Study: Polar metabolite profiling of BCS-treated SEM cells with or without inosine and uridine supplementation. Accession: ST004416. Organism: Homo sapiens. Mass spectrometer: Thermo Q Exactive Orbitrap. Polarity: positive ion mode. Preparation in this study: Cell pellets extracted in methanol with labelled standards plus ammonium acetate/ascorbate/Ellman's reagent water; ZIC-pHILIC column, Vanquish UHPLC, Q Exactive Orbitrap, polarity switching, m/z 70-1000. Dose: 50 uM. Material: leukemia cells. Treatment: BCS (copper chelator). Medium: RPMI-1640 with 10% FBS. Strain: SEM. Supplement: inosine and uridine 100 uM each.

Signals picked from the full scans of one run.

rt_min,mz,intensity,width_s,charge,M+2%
11.05,310.086,1.1e5,13,-,-
11.05,230.971,8.4e4,12,-,-
11.05,81.045,6.7e4,159,-,-
11.05,271.997,6.6e4,5,-,-
11.05,613.158,6.6e4,11,-,-
11.05,157.170,5.3e4,53,-,-
11.07,270.001,1.4e5,14,-,-
11.07,248.059,1.2e5,14,-,-
11.07,82.014,1.1e5,19,-,-
11.07,495.095,6.4e4,19,-,-
11.07,197.023,6.1e4,11,-,-
11.07,184.140,4.6e4,6,-,-
11.09,619.165,3.1e5,13,1,-
11.09,156.991,2.6e5,14,-,-
11.09,231.061,1.2e5,93,-,-
11.09,388.048,1.2e5,17,-,-
11.09,229.973,6.2e4,7,-,-
11.11,117.113,6.0e4,17,-,-
11.11,170.081,4.6e4,11,-,-
11.11,71.939,4.2e4,13,-,-
11.11,93.021,4.0e4,14,-,-
11.13,231.097,3.5e5,7,-,-
11.13,203.066,7.8e4,8,-,-
11.13,350.326,6.5e4,124,-,-
11.13,353.324,5.3e4,33,-,-
11.13,172.097,4.4e4,20,-,-
11.15,185.092,7.2e5,5,-,-
11.15,249.108,4.7e5,6,-,-
11.15,247.092,4.5e5,6,-,-
11.15,258.110,3.4e5,6,-,-
11.15,270.058,2.5e5,12,-,-
11.15,175.144,1.5e5,18,-,-
11.15,212.055,5.9e4,14,-,-
11.15,163.148,4.5e4,19,-,-
11.15,172.060,4.1e4,6,-,-
11.17,264.047,7.7e4,57,-,-
11.17,391.087,5.9e4,32,-,-
11.17,189.196,5.7e4,52,-,-
11.17,161.165,5.0e4,25,-,-
11.17,376.087,4.4e4,9,-,-
11.19,88.112,2.0e5,120,-,-
11.19,455.021,9.7e4,18,-,-
11.19,432.042,8.2e4,17,-,-
11.19,256.227,4.2e4,17,-,-
11.21,263.087,7.4e5,13,1,-
11.21,203.150,5.1e5,26,1,-
11.21,433.039,3.6e5,17,1,-
11.21,245.077,3.3e5,14,-,-
11.21,340.027,2.3e5,100,-,-
11.21,411.113,1.2e5,25,-,-
11.21,477.368,7.1e4,168,-,-
11.21,333.021,7.0e4,21,-,-
11.21,271.053,5.9e4,6,-,-
11.23,410.073,8.4e5,31,1,-
11.23,427.087,4.7e5,20,-,-
11.23,249.071,3.1e5,13,-,-
11.23,409.077,2.3e5,24,-,-
11.23,415.028,9.4e4,20,-,-
11.23,393.102,5.4e4,17,-,-
11.23,135.102,4.3e4,14,-,-
11.25,183.029,1.8e5,17,-,-
11.25,216.196,5.9e4,98,-,-
11.25,203.062,4.7e4,33,-,-
11.25,154.044,4.6e4,11,-,-
11.25,158.118,4.4e4,14,-,-
11.25,368.315,4.3e4,22,-,-
11.25,445.097,4.2e4,17,-,-
11.25,227.128,4.2e4,19,-,-
11.27,312.092,4.2e5,18,-,-
11.27,164.920,6.3e4,17,-,-
11.27,315.174,6.3e4,161,-,-
11.27,219.050,6.1e4,6,-,-
11.27,181.090,5.3e4,70,-,-
11.27,212.105,4.8e4,6,-,-
11.27,251.047,4.5e4,18,-,-
11.29,442.099,5.2e4,9,-,-
11.29,262.887,5.0e4,9,-,-
11.29,340.348,4.9e4,9,-,-
11.29,187.024,4.8e4,8,-,-
11.29,491.064,4.7e4,9,-,-
11.31,249.108,7.5e5,5,-,-
11.31,247.092,7.2e5,5,-,-
11.31,132.065,6.1e5,5,-,-
11.31,231.097,5.4e5,5,-,-
11.31,258.110,5.2e5,5,-,-
11.31,203.103,3.9e5,5,-,-
11.31,365.082,3.6e5,18,1,-
11.31,257.077,2.5e5,6,-,-
11.31,277.055,2.3e5,17,-,-
11.31,274.055,1.3e5,17,-,-
11.31,149.064,5.8e4,15,-,-
11.31,100.039,4.8e4,14,-,-
11.31,168.069,4.3e4,14,-,-
11.33,568.094,6.9e4,32,-,-
11.33,409.098,6.5e4,37,-,-
11.33,167.034,4.8e4,21,-,-
11.33,349.075,4.1e4,12,-,-
11.35,317.049,6.4e5,30,1,-
11.35,486.109,9.1e4,15,-,-
11.35,466.013,6.7e4,23,-,-
11.35,435.219,4.7e4,47,-,-
11.37,364.098,5.6e5,13,-,-
11.37,621.938,7.1e4,23,-,-
11.37,525.972,7.0e4,14,-,-
11.37,716.982,5.9e4,19,-,-
11.37,287.039,5.6e4,25,-,-
11.37,585.122,5.5e4,8,-,-
11.37,130.123,5.1e4,87,-,-
11.38,444.031,5.3e5,24,-,-
11.38,194.085,1.7e5,210,-,-
11.38,97.029,1.4e5,19,-,-
11.38,256.030,1.2e5,15,-,-
11.38,352.087,9.2e4,27,-,-
11.38,569.953,8.6e4,24,2,-
11.38,566.924,4.6e4,9,-,-
11.38,112.087,4.3e4,8,-,-
11.38,604.922,4.1e4,8,-,-
11.40,215.016,5.2e5,21,-,-
11.40,528.941,1.5e5,24,-,-
11.40,97.027,1.3e5,19,-,-
11.40,335.060,1.1e5,25,-,-
11.40,524.956,9.8e4,18,-,-
11.40,384.295,5.4e4,79,-,-
11.40,274.274,5.3e4,12,-,-
11.40,358.367,4.9e4,27,-,-
11.40,139.018,4.8e4,31,-,-
11.40,136.076,4.2e4,14,-,-
11.42,389.032,6.5e5,20,1,-
11.42,523.972,5.1e5,18,1,-
11.42,356.082,2.3e5,30,-,-
11.42,405.007,1.9e5,21,-,-
11.42,528.926,1.4e5,23,1,-
11.42,297.056,1.4e5,21,-,-
11.42,990.916,1.2e5,15,1,-
11.42,289.980,8.7e4,17,-,-
11.42,564.998,7.6e4,15,-,-
11.42,522.933,6.9e4,21,-,-
11.42,968.942,5.4e4,7,-,-
11.42,516.120,4.9e4,87,-,-
11.42,269.211,4.6e4,43,-,-
11.42,213.123,4.5e4,11,-,-
11.42,532.131,4.2e4,18,-,-
11.42,299.039,4.2e4,24,-,-
11.42,100.076,4.2e4,18,-,-
11.44,331.007,6.5e4,17,-,-
11.44,698.970,5.8e4,7,-,-
11.44,88.021,4.5e4,24,-,-
11.46,445.034,7.3e4,21,-,-
11.46,161.096,4.9e4,13,-,-
11.48,269.029,1.2e5,30,-,-
11.48,246.061,5.2e4,25,-,-
11.48,118.065,4.2e4,23,-,-
11.50,203.103,3.2e5,8,-,-
11.50,506.959,3.2e5,27,-,-
11.50,357.042,2.3e5,36,-,-
11.50,265.103,1.4e5,11,-,-
11.50,370.097,7.5e4,26,-,-
11.50,401.071,5.0e4,32,-,-
11.50,167.034,4.9e4,8,-,-
11.50,214.071,4.8e4,12,-,-
11.50,212.105,4.8e4,7,-,-
11.50,97.991,4.6e4,13,-,-
11.50,391.087,4.5e4,11,-,-
11.50,216.019,4.3e4,6,-,-
11.50,447.347,4.1e4,11,-,-
11.52,249.108,5.8e5,5,-,-
11.52,247.092,5.5e5,11,-,-
11.52,258.110,4.4e5,7,-,-
11.52,231.097,3.5e5,9,-,-
11.52,201.087,2.5e5,7,-,-
11.52,277.103,8.6e4,11,-,-
11.52,229.082,7.4e4,9,-,-
11.52,417.969,7.1e4,24,-,-
11.52,143.082,6.7e4,24,-,-
11.52,155.081,5.7e4,44,-,-
11.52,196.060,5.4e4,27,-,-
11.52,280.066,5.1e4,12,-,-
11.52,180.102,4.8e4,13,-,-
11.52,422.035,4.6e4,19,-,-
11.54,364.203,4.7e4,11,-,-
11.54,524.125,4.6e4,21,-,-
11.54,172.097,4.2e4,10,-,-
11.54,267.083,4.1e4,8,-,-
11.56,264.071,2.1e5,17,-,-
11.56,363.066,1.3e5,15,-,-
11.56,286.055,8.4e4,46,-,-
11.56,450.066,5.4e4,14,-,-
11.56,458.307,5.3e4,219,-,-
11.58,455.102,6.5e4,70,-,-
11.60,322.992,1.8e5,26,-,-
11.60,606.084,1.6e5,13,-,-
11.60,345.042,5.0e4,10,-,-
11.60,823.762,4.7e4,8,-,-
11.62,617.822,2.7e5,18,2,-
11.62,341.003,1.0e5,30,-,-
11.62,432.055,6.3e4,17,-,-
11.62,362.985,5.1e4,20,-,-
11.62,445.110,4.5e4,10,-,-
11.62,542.116,4.1e4,10,-,-
11.64,617.947,3.3e5,31,-,-
11.64,618.197,2.0e5,45,-,-
11.64,163.148,4.0e4,13,-,-
11.66,365.069,4.7e4,30,-,-
11.66,303.082,4.2e4,12,-,-
11.68,112.087,4.8e4,13,-,-
11.68,322.295,4.6e4,18,-,-
11.68,142.050,4.1e4,31,-,-
11.70,116.071,7.2e5,7,-,-
11.70,249.108,5.8e5,8,-,-
11.70,132.065,5.7e5,12,-,-
11.70,258.110,4.3e5,9,-,-
11.70,231.097,3.8e5,12,-,-
11.70,203.103,3.2e5,9,-,-
11.70,201.087,2.9e5,9,-,-
11.70,257.076,2.0e5,7,-,-
11.70,265.103,1.4e5,12,-,-
11.70,219.097,1.2e5,9,-,-
11.70,275.087,1.2e5,9,-,-
11.70,173.092,1.1e5,12,-,-
11.70,229.082,1.0e5,9,-,-
11.70,277.102,9.0e4,8,-,-
11.70,132.077,8.7e4,8,-,-
11.70,321.092,8.3e4,8,-,-
11.70,274.103,7.8e4,12,-,-
11.70,213.087,7.2e4,12,-,-
11.70,231.011,6.4e4,13,-,-
11.70,260.076,5.9e4,12,-,-
11.70,214.071,5.6e4,7,-,-
11.70,493.079,5.0e4,20,-,-
11.70,298.039,4.6e4,8,-,-
11.70,430.000,4.2e4,19,-,-
11.70,156.138,4.1e4,14,-,-
11.72,247.092,7.5e5,14,-,-
11.72,369.249,1.1e5,39,-,-
11.72,381.082,6.4e4,19,-,-
11.72,163.079,5.5e4,44,-,-
11.72,93.021,4.9e4,33,-,-
11.72,310.310,4.8e4,37,-,-
11.72,368.315,4.4e4,17,-,-
11.72,154.086,4.3e4,140,-,-
11.74,398.995,1.6e5,19,-,-
11.74,705.795,9.4e4,26,-,-
11.74,203.066,9.2e4,12,-,-
11.74,368.081,8.8e4,28,-,-
11.74,342.042,8.5e4,15,-,-
11.74,296.097,7.9e4,12,-,-
11.74,184.082,7.0e4,40,-,-
11.74,337.087,5.7e4,18,-,-
11.74,183.102,4.8e4,140,-,-
11.74,184.007,4.7e4,15,-,-
11.74,175.090,4.1e4,31,-,-
11.76,383.021,7.1e5,19,1,-
11.76,378.066,7.1e5,20,1,-
11.76,249.024,6.8e5,14,1,-
11.76,271.006,3.9e5,15,-,-
11.76,320.061,3.0e5,15,-,-
11.76,706.511,1.1e5,34,-,-
11.76,464.081,9.8e4,14,-,-
11.76,618.448,8.8e4,43,-,-
11.76,427.026,8.6e4,18,-,-
11.76,488.124,8.3e4,27,-,-
11.76,184.067,7.5e4,31,-,-
11.76,112.050,7.4e4,15,-,-
11.76,423.076,5.0e4,8,-,-
11.76,178.071,4.3e4,8,-,-
11.76,396.198,4.1e4,11,-,-
11.78,505.960,6.2e5,24,-,-
11.78,286.979,1.8e5,18,-,-
11.78,546.988,1.5e5,22,-,-
11.78,507.962,1.1e5,20,-,-
11.78,184.066,9.6e4,66,-,-
11.78,233.027,6.5e4,46,-,-
11.78,440.103,5.4e4,20,-,-
11.78,139.075,4.3e4,25,-,-
11.78,353.002,4.3e4,11,-,-
11.78,618.573,4.3e4,12,-,-
11.80,405.044,2.6e5,15,-,-
11.80,706.081,2.4e5,30,-,-
11.80,617.696,9.6e4,32,-,-
11.80,292.988,9.1e4,14,-,-
11.80,404.047,7.8e4,12,-,-
11.80,522.988,5.8e4,20,-,-
11.80,383.061,5.5e4,8,-,-
11.80,417.065,4.8e4,33,-,-
11.80,254.084,4.7e4,44,-,-
11.80,359.058,4.4e4,32,-,-
11.80,200.128,4.3e4,9,-,-
11.80,430.088,4.2e4,13,-,-
11.82,382.078,2.4e5,18,-,-
11.82,399.092,2.4e5,17,-,-
11.82,706.368,1.4e5,44,-,-
11.82,527.941,8.8e4,27,-,-
11.82,502.243,5.1e4,82,-,-
11.82,387.033,4.7e4,12,-,-
11.82,351.055,4.4e4,7,-,-
11.84,705.938,2.0e5,33,-,-
11.84,409.059,6.2e4,13,-,-
11.84,455.021,5.9e4,21,-,-
11.84,446.095,4.5e4,9,-,-
11.86,448.232,4.5e4,37,-,-
11.88,215.081,1.1e5,22,-,-
11.88,560.126,5.7e4,15,-,-
11.88,181.991,5.0e4,22,-,-
11.88,142.086,4.8e4,149,-,-
11.88,375.053,4.6e4,11,-,-
11.88,203.062,4.5e4,79,-,-
11.90,823.929,8.0e4,24,-,-
11.90,370.097,5.2e4,13,-,-
11.90,432.042,4.9e4,9,-,-
11.90,391.044,4.7e4,12,-,-
11.90,542.117,4.6e4,11,-,-
11.92,423.017,1.1e5,15,-,-
11.92,218.987,7.3e4,14,-,-
11.92,328.109,5.2e4,43,-,-
11.92,404.025,5.0e4,11,-,-
11.92,987.913,4.7e4,5,-,-
11.92,320.000,4.6e4,14,-,-
11.92,271.226,4.5e4,80,-,-
11.94,505.974,1.2e5,12,-,-
11.94,304.023,1.2e5,21,-,-
11.94,345.050,1.1e5,17,-,-
11.94,429.025,5.1e4,15,-,-
11.94,443.304,4.9e4,124,-,-
11.94,438.220,4.9e4,115,-,-
11.94,425.286,4.2e4,18,-,-
11.96,418.961,5.2e4,34,-,-
11.96,358.367,4.4e4,37,-,-
11.96,168.066,4.2e4,61,-,-
11.98,424.101,7.7e5,12,1,-
11.98,480.098,2.0e5,19,1,-
11.98,321.045,1.6e5,27,-,-
11.98,432.280,4.6e4,27,-,-
12.00,407.042,8.3e5,15,1,-
12.00,243.965,4.6e5,20,1,-
12.00,176.139,3.2e5,28,-,-
12.00,706.224,2.3e5,37,-,-
12.00,367.050,1.0e5,21,-,-
12.00,823.428,9.6e4,21,3,-
12.00,464.940,8.0e4,20,-,-
12.00,828.590,5.5e4,20,-,-
12.00,172.116,4.8e4,27,-,-
12.00,429.288,4.3e4,39,-,-
12.00,240.152,4.2e4,68,-,-
12.02,189.160,3.0e5,24,-,-
12.02,206.055,2.0e5,27,-,-
12.02,823.595,1.2e5,19,2,-
12.02,485.053,1.2e5,14,-,-
12.02,284.991,1.1e5,20,-,-
12.02,463.071,9.6e4,24,-,-
12.02,343.027,8.7e4,22,-,-
12.02,435.076,8.2e4,27,-,-
12.02,396.394,7.6e4,156,-,-
12.02,327.032,6.1e4,18,-,-
12.02,435.219,4.6e4,42,-,-
12.02,440.943,4.3e4,13,-,-
12.02,383.217,4.3e4,20,-,-
12.04,231.097,6.6e4,13,-,-
12.04,259.939,6.4e4,20,-,-
12.04,365.105,5.2e4,119,-,-
12.06,185.128,5.2e4,38,-,-
12.06,289.055,4.1e4,13,-,-
12.06,118.090,4.0e4,7,-,-
12.06,212.105,4.0e4,15,-,-
12.08,247.093,1.4e5,11,-,-
12.08,249.108,1.1e5,12,-,-
12.08,286.248,9.6e4,51,-,-
12.08,706.654,7.6e4,17,-,-
12.08,334.076,7.5e4,14,-,-
12.08,214.099,5.4e4,12,-,-
12.08,230.066,4.5e4,20,-,-
12.08,287.039,4.1e4,25,-,-
12.11,475.069,8.9e4,31,-,-
12.11,385.060,5.3e4,25,-,-
12.11,256.227,4.4e4,46,-,-
12.11,106.050,4.3e4,23,-,-
12.13,503.064,1.1e5,23,-,-
12.13,250.051,4.7e4,29,-,-
12.13,239.066,4.5e4,14,-,-
12.15,618.072,2.7e5,23,-,-
12.15,214.032,6.3e4,124,-,-
12.15,286.055,6.0e4,13,-,-
12.15,328.109,4.5e4,115,-,-
12.15,100.039,4.1e4,113,-,-
12.15,167.107,4.1e4,20,-,-
12.17,451.049,1.4e5,24,-,-
12.17,302.243,1.3e5,178,-,-
12.17,473.032,9.7e4,23,-,-
12.17,498.109,6.5e4,43,-,-
12.17,463.121,6.4e4,12,-,-
12.17,159.157,4.3e4,38,-,-
12.19,446.094,4.5e5,18,1,-
12.19,409.058,1.1e5,13,-,-
12.19,428.384,9.1e4,240,-,-
12.19,453.087,8.6e4,24,-,-
12.19,411.056,6.3e4,14,-,-
12.19,189.196,5.0e4,26,-,-
12.19,163.148,4.7e4,31,-,-
12.21,445.098,1.2e5,18,-,-
12.21,186.149,4.6e4,15,-,-
12.25,142.948,4.0e4,20,-,-
